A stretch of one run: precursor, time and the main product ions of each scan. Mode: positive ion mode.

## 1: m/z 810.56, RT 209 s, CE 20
pk 87.05 28,
pk 89.06 100,
pk 103.08 74,
pk 131.11 23,
pk 133.09 77,
pk 147.11 34,
pk 177.12 34,
pk 191.13 38,
pk 205.15 22,
pk 333.15 58

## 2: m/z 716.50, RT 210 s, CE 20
pk 89.06 100,
pk 101.10 22,
pk 103.08 58,
pk 133.09 79,
pk 145.13 24,
pk 147.11 44,
pk 177.12 29,
pk 191.13 33,
pk 333.15 79,
pk 334.15 22

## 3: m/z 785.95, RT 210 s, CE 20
pk 87.05 21,
pk 87.08 30,
pk 89.06 100,
pk 101.10 24,
pk 103.08 55,
pk 133.09 93,
pk 147.11 51,
pk 177.12 29,
pk 191.13 34,
pk 333.15 54

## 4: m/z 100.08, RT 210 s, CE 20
pk 82.07 4,
pk 100.08 100

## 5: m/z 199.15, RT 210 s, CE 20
pk 100.08 100,
pk 101.08 6

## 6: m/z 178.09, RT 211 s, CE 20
pk 100.08 100,
pk 114.10 44,
pk 118.07 20

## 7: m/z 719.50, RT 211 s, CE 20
pk 73.03 16,
pk 89.06 95,
pk 103.08 56,
pk 133.09 74,
pk 145.13 19,
pk 147.11 46,
pk 177.12 22,
pk 191.13 22,
pk 238.10 22,
pk 333.15 100

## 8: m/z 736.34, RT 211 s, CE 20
pk 89.06 100,
pk 101.06 20,
pk 101.10 24,
pk 103.08 50,
pk 133.09 58,
pk 147.11 37,
pk 177.12 17,
pk 191.13 29,
pk 238.10 19,
pk 333.15 65

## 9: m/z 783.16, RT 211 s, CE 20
pk 89.06 100,
pk 101.06 22,
pk 101.10 23,
pk 103.08 77,
pk 117.10 21,
pk 133.09 71,
pk 147.11 54,
pk 177.12 35,
pk 191.13 29,
pk 333.15 63

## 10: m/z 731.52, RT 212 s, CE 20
pk 87.05 21,
pk 89.06 100,
pk 101.10 22,
pk 103.08 67,
pk 133.09 78,
pk 147.11 31,
pk 177.12 24,
pk 191.13 23,
pk 238.10 25,
pk 333.15 32

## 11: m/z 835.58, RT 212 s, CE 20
pk 89.06 100,
pk 101.10 25,
pk 103.08 39,
pk 131.11 22,
pk 133.09 57,
pk 145.13 23,
pk 147.11 44,
pk 191.13 26,
pk 238.10 46,
pk 333.15 51

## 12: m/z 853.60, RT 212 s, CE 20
pk 87.08 25,
pk 89.06 52,
pk 103.08 48,
pk 133.09 47,
pk 147.11 27,
pk 333.15 43,
pk 575.51 100,
pk 576.52 34,
pk 577.52 58,
pk 578.53 21

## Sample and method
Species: Homo sapiens
Mass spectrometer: Bruker Impact II QqTOF
Clinical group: compensated NAFLD-related cirrhosis
Material: serum
Method: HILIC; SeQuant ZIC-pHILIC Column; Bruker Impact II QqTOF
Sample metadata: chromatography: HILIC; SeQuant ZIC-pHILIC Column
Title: Cirrhosis-related metabolomics study
